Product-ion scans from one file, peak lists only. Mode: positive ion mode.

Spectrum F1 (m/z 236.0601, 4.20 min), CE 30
strong (>30%): 118.0865 119.0897
weak (<5%): 58.0658 132.1021 133.1053

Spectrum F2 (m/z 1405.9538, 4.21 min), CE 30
strong (>30%): 118.0864 235.1650 352.2439 469.3230
medium (5-30%): 586.4021 703.4810 820.5592 937.6387 1054.7186
weak (<5%): 996.1736 1171.7933 1288.8737 1405.9543

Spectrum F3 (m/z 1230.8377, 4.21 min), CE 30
strong (>30%): 235.1648 352.2436 469.3226
medium (5-30%): 236.1684 586.4017 703.4802 820.5591 937.6373
weak (<5%): 353.2470 470.3256 587.4049 704.4832 821.5626 938.6407 1054.7158 1055.7161 1171.7952

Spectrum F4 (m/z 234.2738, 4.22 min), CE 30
strong (>30%): 118.0863

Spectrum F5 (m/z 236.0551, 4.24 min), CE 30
strong (>30%): 118.0864 119.0897
weak (<5%): 133.1052

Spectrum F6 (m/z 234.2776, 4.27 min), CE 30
strong (>30%): 118.0864
weak (<5%): 132.1019

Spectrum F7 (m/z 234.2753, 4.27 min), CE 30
strong (>30%): 118.0865

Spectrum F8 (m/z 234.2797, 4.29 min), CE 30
strong (>30%): 118.0865

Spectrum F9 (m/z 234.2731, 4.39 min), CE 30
strong (>30%): 118.0865

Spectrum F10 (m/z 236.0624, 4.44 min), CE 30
strong (>30%): 118.0866 119.0898
weak (<5%): 133.1053

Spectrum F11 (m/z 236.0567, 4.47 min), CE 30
strong (>30%): 118.0865 119.0898
weak (<5%): 133.1053

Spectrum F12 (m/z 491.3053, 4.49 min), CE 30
strong (>30%): 140.0682 257.1471
weak (<5%): 57.9289 74.0971 129.0385 148.0342 204.8446 344.0166 374.2248 416.7963 485.8542

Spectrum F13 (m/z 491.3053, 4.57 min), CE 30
strong (>30%): 140.0682 257.1472
weak (<5%): 57.9702 67.9369 104.0550 158.1625 164.0803 182.9467 187.0446 209.2001 257.1243 294.7853 309.8929 374.2264 387.0153 427.1845

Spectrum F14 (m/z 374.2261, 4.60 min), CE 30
strong (>30%): 140.0682 257.1471
weak (<5%): 74.0969 125.9477

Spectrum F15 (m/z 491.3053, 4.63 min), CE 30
strong (>30%): 140.0682 257.1472
weak (<5%): 66.0153 68.0318 74.0970 197.2280 257.1694 265.0402 320.7885 374.2260 375.1027 388.7160 438.1125

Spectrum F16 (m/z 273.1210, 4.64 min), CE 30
strong (>30%): 156.0421
weak (<5%): 74.0971 130.0630

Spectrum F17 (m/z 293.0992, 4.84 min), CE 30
strong (>30%): 202.0598
medium (5-30%): 129.0309 156.0361 193.0545
weak (<5%): 57.0343 120.0258 138.0366 141.0308 147.0309 150.0362 162.0359 165.0416 171.0414 239.0435

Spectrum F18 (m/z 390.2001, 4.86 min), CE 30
strong (>30%): 156.0422
medium (5-30%): 273.1210
weak (<5%): 55.9779 112.8968 144.1906 302.0148 381.1239

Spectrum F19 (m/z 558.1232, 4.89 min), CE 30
strong (>30%): 156.0422 273.1207
medium (5-30%): 58.0199 155.8603 174.0225 357.0831
weak (<5%): 315.0402 335.8951

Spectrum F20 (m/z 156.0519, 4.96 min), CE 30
strong (>30%): 74.0971 96.9691 112.0525 130.0630
medium (5-30%): 59.9177 63.9705

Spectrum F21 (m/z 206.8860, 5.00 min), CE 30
strong (>30%): 122.9247

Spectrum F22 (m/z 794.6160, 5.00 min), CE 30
strong (>30%): 122.9247 206.8860 290.8472 458.7702
medium (5-30%): 374.8089 542.7339

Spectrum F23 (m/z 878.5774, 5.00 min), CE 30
strong (>30%): 122.9247 206.8859 290.8471 458.7698
medium (5-30%): 374.8084 542.7312
weak (<5%): 421.8314 542.6839 548.4344 626.6940 732.2894 819.4691

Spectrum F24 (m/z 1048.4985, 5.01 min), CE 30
strong (>30%): 206.8859 290.8470 292.8451 458.7700 542.7314 544.7299
medium (5-30%): 208.8839 374.8086 376.8061 460.7682 626.6934 628.6916 710.6543 712.6525 796.6142
weak (<5%): 291.8504 459.7727 543.7336 794.6164 878.5712 880.5783 962.5374 964.5388 1046.4929 1048.4954

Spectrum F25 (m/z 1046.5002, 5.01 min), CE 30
strong (>30%): 122.9247 206.8860 290.8471 458.7700 542.7316
medium (5-30%): 374.8084 626.6926 710.6544
weak (<5%): 794.6143

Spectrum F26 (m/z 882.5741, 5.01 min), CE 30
strong (>30%): 122.9248 124.9229 206.8860 208.8839 290.8472 292.8454 460.7681
medium (5-30%): 210.8816 294.8433 376.8084 458.7692 462.7667 544.7305 546.7275
weak (<5%): 69.0925 126.9210 175.1245 183.0862 209.9150 312.8521 374.8088 542.7320

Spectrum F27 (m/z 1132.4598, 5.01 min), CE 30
strong (>30%): 122.9247 206.8859 290.8471 292.8450 542.7316 544.7299
medium (5-30%): 124.9228 208.8839 374.8086 458.7700 460.7682 626.6929 628.6910 712.6528
weak (<5%): 207.8891 291.8511 376.8075 542.6840 542.7807 710.6525 794.6161 796.6145 880.5707

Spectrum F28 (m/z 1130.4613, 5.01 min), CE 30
strong (>30%): 122.9247 206.8860 290.8471 458.7701 542.7318
medium (5-30%): 374.8090 626.6929 710.6544 794.6167
weak (<5%): 878.5737

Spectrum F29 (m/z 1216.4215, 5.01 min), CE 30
strong (>30%): 206.8860 290.8472 292.8452 542.7317
medium (5-30%): 208.8841 374.8085 458.7701 460.7684 544.7302 626.6931 628.6917 710.6542 712.6531 794.6161 796.6138 880.5768
weak (<5%): 291.8500 376.8070 543.7338 878.5765 962.5354 964.5363 1046.4976 1048.5020 1130.4540 1132.4586 1214.4150 1216.4232

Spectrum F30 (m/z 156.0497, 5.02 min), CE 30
strong (>30%): 74.0971 112.0526 130.0630
medium (5-30%): 96.9691
weak (<5%): 100.1199 122.8616 152.0221

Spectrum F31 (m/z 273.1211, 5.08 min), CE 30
strong (>30%): 156.0421
weak (<5%): 74.0972 130.0631

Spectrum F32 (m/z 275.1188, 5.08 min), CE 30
strong (>30%): 158.0402
medium (5-30%): 156.0422
weak (<5%): 74.0970 89.0718 120.8727 122.9246 132.0612 155.0524 157.0453

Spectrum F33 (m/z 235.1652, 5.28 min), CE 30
strong (>30%): 118.0865

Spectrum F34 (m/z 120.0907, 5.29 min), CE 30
strong (>30%): 120.0909
medium (5-30%): 58.0658 59.0737
weak (<5%): 59.0692 60.0661 60.0724 60.0770 61.0741 61.0804

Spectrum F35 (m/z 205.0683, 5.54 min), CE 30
strong (>30%): 205.0681
weak (<5%): 54.9784 57.9880 64.9286 66.9141 71.9136 71.9944 83.8811 116.9900 196.1150

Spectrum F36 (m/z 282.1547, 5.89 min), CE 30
strong (>30%): 118.0864
medium (5-30%): 282.1544
weak (<5%): 58.0658 59.0736 209.2028

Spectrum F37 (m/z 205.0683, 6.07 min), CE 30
strong (>30%): 205.0680
weak (<5%): 51.2663

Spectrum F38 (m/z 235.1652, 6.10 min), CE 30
strong (>30%): 118.0864

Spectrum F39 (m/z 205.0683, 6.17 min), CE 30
strong (>30%): 205.0679
weak (<5%): 70.0695 115.1196 193.8233

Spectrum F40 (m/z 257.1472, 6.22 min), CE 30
strong (>30%): 140.0680
medium (5-30%): 257.1466
weak (<5%): 74.0969

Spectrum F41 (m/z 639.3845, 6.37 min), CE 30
strong (>30%): 639.3828
weak (<5%): 71.0413 71.0437 134.0574 159.8419 554.3310 621.3743

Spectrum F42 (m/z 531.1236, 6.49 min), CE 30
strong (>30%): 293.0250 531.1241
medium (5-30%): 239.1056
weak (<5%): 59.0128 86.0603 311.0350

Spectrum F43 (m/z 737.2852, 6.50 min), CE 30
strong (>30%): 261.0879 499.1868

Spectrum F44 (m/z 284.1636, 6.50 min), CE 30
strong (>30%): 239.1057
medium (5-30%): 131.1178 240.1094
weak (<5%): 88.0760

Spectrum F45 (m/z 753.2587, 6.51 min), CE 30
strong (>30%): 277.0614
medium (5-30%): 515.1597
weak (<5%): 296.0554 517.3867 517.7885 636.0720 731.5037

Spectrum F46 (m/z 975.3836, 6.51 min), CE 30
strong (>30%): 261.0877 499.1863
medium (5-30%): 737.2849

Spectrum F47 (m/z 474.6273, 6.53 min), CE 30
strong (>30%): 54.3495 54.8774 64.4945 70.6765 107.7629 116.7529 118.5222 121.3608 131.6266 137.8012 144.3325 146.9021 223.4757 246.3991 303.4953 440.8239

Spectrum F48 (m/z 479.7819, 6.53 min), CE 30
strong (>30%): 239.1056 241.1003
medium (5-30%): 131.1178 240.1091
weak (<5%): 88.0761 112.0996 132.1210 242.1042

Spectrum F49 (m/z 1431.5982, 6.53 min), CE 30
strong (>30%): 239.1056
medium (5-30%): 240.1085 241.0999 477.2041 478.2065 715.3024
weak (<5%): 131.1178 479.2013 716.3051 717.3010 953.4009 954.4031 955.4003

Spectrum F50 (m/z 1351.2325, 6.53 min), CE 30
strong (>30%): 477.2036
medium (5-30%): 478.2061 479.2003 715.3018 716.3050 953.3999 954.4023 1191.4982
weak (<5%): 717.3008 953.8979 955.3987 1072.4503 1192.5013 1193.5017

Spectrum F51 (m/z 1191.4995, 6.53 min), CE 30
strong (>30%): 239.1055
medium (5-30%): 477.2039 715.3024
weak (<5%): 131.1178
